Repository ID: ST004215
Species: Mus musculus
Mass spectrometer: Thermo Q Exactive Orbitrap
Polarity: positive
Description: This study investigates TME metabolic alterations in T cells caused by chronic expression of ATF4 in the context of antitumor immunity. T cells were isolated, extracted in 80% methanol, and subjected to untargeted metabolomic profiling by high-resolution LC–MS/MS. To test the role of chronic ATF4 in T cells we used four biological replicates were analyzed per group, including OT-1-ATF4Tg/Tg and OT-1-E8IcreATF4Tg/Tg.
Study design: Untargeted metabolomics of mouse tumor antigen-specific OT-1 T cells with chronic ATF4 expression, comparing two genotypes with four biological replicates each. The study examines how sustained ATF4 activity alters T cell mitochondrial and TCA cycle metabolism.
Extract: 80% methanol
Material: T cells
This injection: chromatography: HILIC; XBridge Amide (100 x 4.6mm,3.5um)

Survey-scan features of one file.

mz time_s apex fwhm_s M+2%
242.078 517 1.9e4 10 -
126.017 518 2.9e5 19 -
354.168 518 2.2e5 7 -
147.162 518 1.8e5 62 -
116.065 518 1.8e5 8 -
243.100 518 9.9e4 24 -
126.039 518 9.9e4 17 -
229.227 518 8.9e4 12 -
149.999 518 8.7e4 27 -
132.119 518 7.0e4 17 -
62.060 518 6.7e4 264 -
194.048 518 4.3e4 15 -
74.071 518 4.0e4 14 -
225.207 518 3.6e4 36 -
226.104 518 3.3e4 10 -
294.201 518 3.1e4 25 -
208.133 518 2.8e4 27 -
159.100 518 2.1e4 24 -
416.002 520 3.5e4 24 -
140.070 520 2.4e4 31 -
126.042 520 2.0e4 7 -
126.027 522 4.3e5 22 81
88.076 522 3.2e5 308 -
116.066 522 2.8e5 7 -
257.116 522 1.3e5 19 -
523.047 522 1.2e5 14 -
126.029 522 8.6e4 17 -
626.079 522 8.3e4 8 -
126.037 522 7.3e4 8 -
378.046 522 6.9e4 12 -
541.017 522 3.4e4 24 -
80.964 522 3.1e4 17 -
127.021 523 3.9e5 24 -
236.149 523 2.3e5 24 -
398.032 523 2.2e5 27 -
141.066 523 2.1e5 14 -
414.006 523 1.9e5 25 -
491.114 523 1.9e5 10 -
127.019 523 1.8e5 22 -
539.021 523 1.5e5 14 -
273.018 523 1.5e5 25 -
189.030 523 1.5e5 29 -
393.077 523 1.4e5 10 -
501.065 523 1.2e5 12 -
108.011 523 1.2e5 24 -
518.091 523 1.1e5 12 -
388.081 523 9.3e4 14 -
116.079 523 8.5e4 15 -
773.074 523 7.9e4 10 -
616.126 523 7.4e4 12 -
110.060 523 5.9e4 27 -
116.087 523 5.9e4 17 -
288.992 523 5.5e4 25 -
144.048 523 5.1e4 8 -
366.099 523 5.0e4 10 -
664.034 523 5.0e4 8 -
109.076 523 4.8e4 148 -
180.159 523 4.3e4 269 -
246.021 523 3.5e4 27 -
185.059 523 3.5e4 22 -
184.133 523 3.1e4 26 -
231.217 523 3.0e4 58 -
144.046 523 3.0e4 24 -
133.060 523 2.7e4 55 -
131.090 523 2.5e4 67 -
196.108 523 2.3e4 19 -
811.029 523 2.3e4 15 -
210.123 523 2.0e4 55 -
491.321 523 2.0e4 14 -
132.097 525 2.7e5 30 -
116.080 525 7.7e4 20 -
529.070 525 7.7e4 12 -
513.095 525 6.5e4 14 -
126.033 525 5.8e4 22 -
763.121 525 4.9e4 8 -
83.058 525 4.2e4 87 -
294.154 525 3.5e4 26 -
211.012 525 3.1e4 34 -
144.982 525 2.6e4 110 -
481.161 525 2.5e4 10 -
157.097 527 2.3e5 24 -
116.060 527 4.9e4 19 -
85.076 527 2.2e4 24 -
299.232 527 1.8e4 12 -
152.082 527 1.8e4 22 -
116.066 528 4.5e5 10 -
404.055 528 7.4e4 15 -
116.083 528 7.1e4 14 -
503.144 528 4.6e4 7 -
378.129 528 3.6e4 8 -
185.959 530 3.8e5 37 -
117.068 530 2.6e5 14 -
201.933 530 2.4e5 37 -
116.076 530 2.3e5 19 -
116.056 530 1.4e5 10 -
169.986 530 1.3e5 37 -
174.123 530 1.2e5 15 -
426.037 530 7.2e4 8 -
146.171 530 6.9e4 29 -
132.085 530 6.0e4 30 -
116.104 530 5.7e4 20 -
116.037 530 5.6e4 12 -
205.068 530 5.6e4 12 -
116.089 530 4.3e4 17 -
203.932 530 3.9e4 37 -
332.955 530 3.9e4 7 -
410.063 530 3.6e4 8 -
187.958 530 2.6e4 19 -
230.186 530 1.8e4 17 -
159.099 530 1.6e4 21 -
248.149 532 8.9e4 20 -
138.052 532 7.1e4 10 -
255.065 532 5.1e4 17 -
274.104 532 4.6e4 12 -
243.170 532 3.4e4 27 -
221.042 532 3.4e4 7 -
175.119 532 3.1e4 12 -
166.093 532 2.8e4 21 -
130.123 532 2.7e4 60 -
258.011 532 2.6e4 10 -
152.143 532 2.1e4 102 -
116.067 534 4.2e5 15 -
160.034 534 3.5e5 14 -
191.982 534 2.6e5 12 -
116.077 534 1.4e5 17 -
206.966 534 1.3e5 10 -
154.026 534 9.8e4 10 -
116.063 534 9.1e4 22 -
222.940 534 7.8e4 9 -
156.042 534 5.5e4 17 -
190.992 534 5.4e4 10 -
193.980 534 3.8e4 12 -
216.000 534 2.8e4 7 -
239.087 534 2.8e4 12 -
396.413 534 2.7e4 27 -
216.122 534 2.5e4 55 -
120.102 534 2.3e4 24 -
117.068 535 2.3e5 9 -
116.085 535 1.2e5 20 -
116.058 535 6.9e4 17 -
152.047 535 3.6e4 61 -
310.056 535 2.2e4 9 -
155.154 535 2.1e4 55 -
273.985 535 2.1e4 9 -
137.065 535 1.9e4 34 -
184.181 535 1.9e4 38 -
231.974 535 1.8e4 10 -
288.074 537 1.8e5 10 -
127.050 537 1.2e5 14 -
431.386 537 3.1e4 21 -
326.030 537 2.6e4 7 -
99.092 537 2.6e4 62 -
249.941 537 2.6e4 10 -
306.128 537 2.6e4 15 -
190.086 537 2.0e4 14 -
247.057 539 1.5e5 7 -
118.122 539 1.4e5 19 -
178.971 539 7.5e4 9 -
194.945 539 4.3e4 7 -
158.092 539 4.2e4 15 -
206.048 539 3.5e4 7 -
162.997 539 3.2e4 7 -
308.217 539 2.5e4 10 -
261.123 539 2.3e4 70 -
126.091 539 2.0e4 65 -
251.150 539 1.9e4 80 -
285.917 539 1.6e4 9 -
132.097 540 2.4e5 39 -
146.159 540 7.7e4 29 -
118.082 540 6.0e4 65 -
222.005 540 2.8e4 34 -
222.112 540 2.8e4 14 -
224.139 540 1.8e4 31 -
212.164 540 1.8e4 22 -
182.031 540 1.8e4 45 -
189.134 542 2.2e5 12 -
146.160 542 6.2e4 36 -
132.113 542 4.1e4 17 -
213.113 542 2.4e4 26 -
120.065 544 4.1e5 45 -
218.943 544 1.6e5 34 -
215.139 544 1.5e5 31 -
138.938 544 1.3e5 43 -
241.154 544 8.3e4 26 -
176.139 544 7.9e4 17 -
204.134 544 6.4e4 19 -
132.119 544 5.1e4 49 -
166.080 544 3.3e4 17 -
434.312 544 3.2e4 12 -
147.171 544 3.2e4 19 -
208.133 544 3.0e4 29 -
142.086 544 2.9e4 72 -
146.117 544 2.8e4 36 -
192.039 544 2.1e4 27 -
157.170 544 1.8e4 17 -
199.039 544 1.7e4 51 -
234.917 546 5.1e4 34 -
114.893 546 4.4e4 39 -
170.854 546 2.9e4 29 -
183.124 546 2.2e4 15 -
178.873 546 2.1e4 26 -
198.149 546 1.8e4 21 -
201.167 546 1.7e4 38 -
96.922 547 1.3e5 53 -
233.078 547 2.3e4 24 -
172.851 547 2.0e4 27 -
195.149 547 1.7e4 41 -
122.964 549 5.6e4 48 -
132.084 549 4.9e4 17 -
257.185 549 3.1e4 31 -
161.993 549 2.6e4 38 -
165.113 549 2.5e4 27 -
147.055 549 2.4e4 175 -
163.086 549 1.8e4 15 -
60.045 551 4.1e5 19 -
127.123 551 8.9e4 152 -
106.082 551 6.4e4 10 -
106.089 551 6.1e4 14 -
146.171 551 4.7e4 55 -
107.083 551 4.2e4 15 -
166.093 551 3.1e4 29 -
180.987 551 3.0e4 33 -
106.090 552 6.3e4 15 -
217.104 552 2.0e4 22 -
285.217 554 1.9e5 22 -
271.201 554 1.1e5 24 -
223.165 554 8.7e4 17 -
190.992 554 3.3e4 9 -
106.091 554 3.0e4 12 -
244.922 554 2.9e4 9 -
89.083 554 2.5e4 12 -
237.978 554 2.5e4 56 -
122.945 556 6.5e4 50 -
106.046 556 3.4e4 67 -
310.113 556 3.0e4 29 -
137.943 556 2.4e4 36 -
326.030 556 1.8e4 10 -
161.107 556 1.8e4 15 -
132.097 558 2.7e5 62 -
146.019 558 1.3e5 46 -
288.074 558 1.3e5 10 -
80.948 558 6.2e4 55 -
144.042 558 4.6e4 15 -
152.888 558 3.2e4 33 -
138.919 558 2.5e4 43 -
203.102 558 2.3e4 26 -
149.059 558 1.6e4 15 -
234.833 558 1.6e4 26 -
176.875 559 9.6e4 29 -
135.003 559 3.4e4 45 -
220.941 559 2.9e4 38 -
104.119 559 1.9e4 7 -
136.914 559 1.8e4 19 -
168.090 559 1.6e4 17 -
160.901 561 2.2e5 31 -
144.927 561 1.9e5 33 -
112.896 561 1.6e5 45 -
104.102 561 1.0e5 15 -
186.995 561 6.3e4 34 -
150.976 561 5.8e4 43 -
98.919 561 4.1e4 55 -
162.899 561 3.7e4 31 -
184.920 561 2.5e4 14 -
206.027 561 1.9e4 33 -
106.068 561 1.9e4 62 -
82.945 561 1.8e4 29 -
154.122 561 1.7e4 33 -
133.061 561 1.6e4 31 -
78.956 563 1.9e5 48 -
94.930 563 1.7e5 45 -
202.969 563 1.4e5 41 -
105.104 563 7.7e4 9 -
62.982 563 4.1e4 26 -
218.859 563 2.9e4 27 -
96.928 563 2.8e4 43 -
166.093 563 2.7e4 14 -
106.971 563 2.5e4 41 -
350.101 564 9.6e4 9 -
128.953 564 6.4e4 31 -
200.894 564 2.5e4 24 -
140.070 564 2.1e4 40 -
80.954 564 1.9e4 10 -
137.046 564 1.8e4 39 -
132.119 566 6.0e4 55 -
104.119 566 4.9e4 10 -
201.016 566 2.7e4 17 -
103.123 568 2.1e4 62 -
193.008 570 5.9e4 10 -
139.097 570 5.8e4 15 -
104.100 570 5.1e4 14 -
104.099 570 3.4e4 14 -
230.964 570 3.3e4 7 -
246.938 570 3.3e4 10 -
208.982 571 7.6e4 10 -
224.956 571 3.8e4 10 -
339.983 571 2.0e4 7 -
233.128 571 1.9e4 60 -
95.060 573 4.4e5 7 -
105.104 573 9.8e4 14 -
196.133 573 2.4e4 83 -
228.142 573 1.9e4 29 -
245.894 573 1.6e4 14 -
146.168 575 1.2e5 10 -
233.076 575 1.0e5 9 -
104.112 575 4.1e4 36 -
104.115 575 4.0e4 9 -
201.123 575 3.0e4 143 -
224.131 575 2.3e4 17 -
196.108 575 1.6e4 17 -
170.092 576 5.1e4 21 -
104.095 576 4.3e4 29 -
60.081 576 2.1e4 27 -
202.143 576 1.8e4 68 -
212.139 576 1.8e4 50 -
124.076 576 1.8e4 24 -
349.117 578 2.4e5 10 -
247.140 578 1.8e5 12 -
146.159 578 5.5e4 15 -
185.938 578 4.7e4 15 -
263.087 578 3.7e4 10 -
316.940 578 3.5e4 12 -
227.923 578 3.4e4 17 -
166.093 578 2.9e4 22 -
259.237 578 2.4e4 15 -
200.128 578 2.0e4 56 -
153.138 578 1.9e4 61 -
89.107 580 3.8e5 14 -
169.965 580 1.1e5 17 -
153.991 580 1.1e5 15 -
148.114 580 5.5e4 33 -
300.966 580 5.4e4 15 -
134.019 580 5.3e4 15 -
149.993 580 4.7e4 19 -
214.191 580 4.5e4 24 -
104.114 580 2.8e4 36 -
176.029 580 2.7e4 10 -
243.897 580 2.4e4 15 -
231.133 580 1.9e4 27 -
308.217 580 1.9e4 7 -
132.060 582 6.4e4 17 -
278.984 582 4.3e4 15 -
111.026 582 3.0e4 15 -
284.992 582 2.9e4 14 -
170.032 583 1.9e5 17 -
322.106 583 1.9e5 8 -
92.016 583 1.3e5 21 -
263.010 583 7.3e4 12 -
146.159 583 7.0e4 27 -
146.171 583 6.9e4 19 -
273.180 583 3.8e4 19 -
217.118 583 3.6e4 24 -
156.138 583 3.0e4 133 -
285.048 583 2.8e4 9 -
132.137 583 2.7e4 22 -
148.172 583 2.5e4 32 -
174.087 583 2.5e4 22 -
351.068 583 2.0e4 10 -
131.081 585 2.0e5 42 -
104.111 585 1.1e5 29 -
132.062 585 1.1e5 13 -
132.086 585 8.5e4 8 -
154.058 585 7.1e4 19 -
666.130 585 7.1e4 7 -
90.058 585 6.6e4 14 -
153.066 585 3.1e4 150 -
225.207 585 2.9e4 36 -
132.116 585 2.3e4 24 -
165.967 585 2.3e4 14 -
170.021 585 2.2e4 15 -
213.113 585 1.7e4 21 -
132.071 587 1.2e5 15 -
114.055 587 4.9e4 44 -
242.174 588 2.7e4 24 -
212.164 588 2.7e4 29 -
90.065 588 2.1e4 15 -
180.076 588 1.9e4 61 -
184.133 588 1.8e4 14 -
68.049 588 1.7e4 14 -
178.992 590 4.6e5 13 -
133.074 590 2.3e5 15 -
187.107 590 1.7e5 10 -
90.052 590 8.3e4 13 -
118.082 590 6.1e4 19 -
244.094 590 5.5e4 27 -
91.052 590 4.0e4 20 -
212.938 590 3.9e4 15 -
220.118 590 3.3e4 29 -
140.107 590 1.9e4 17 -
210.940 592 2.7e5 15 -
156.102 592 2.5e5 17 -
76.076 592 2.4e5 7 -
282.119 592 1.5e5 12 -
350.969 592 1.5e5 13 -
132.072 592 1.5e5 15 -
366.943 592 1.4e5 13 -
388.925 592 1.1e5 13 -
132.126 592 7.0e4 10 -
263.146 592 7.0e4 15 -
404.899 592 6.6e4 13 -
334.995 592 5.5e4 13 -
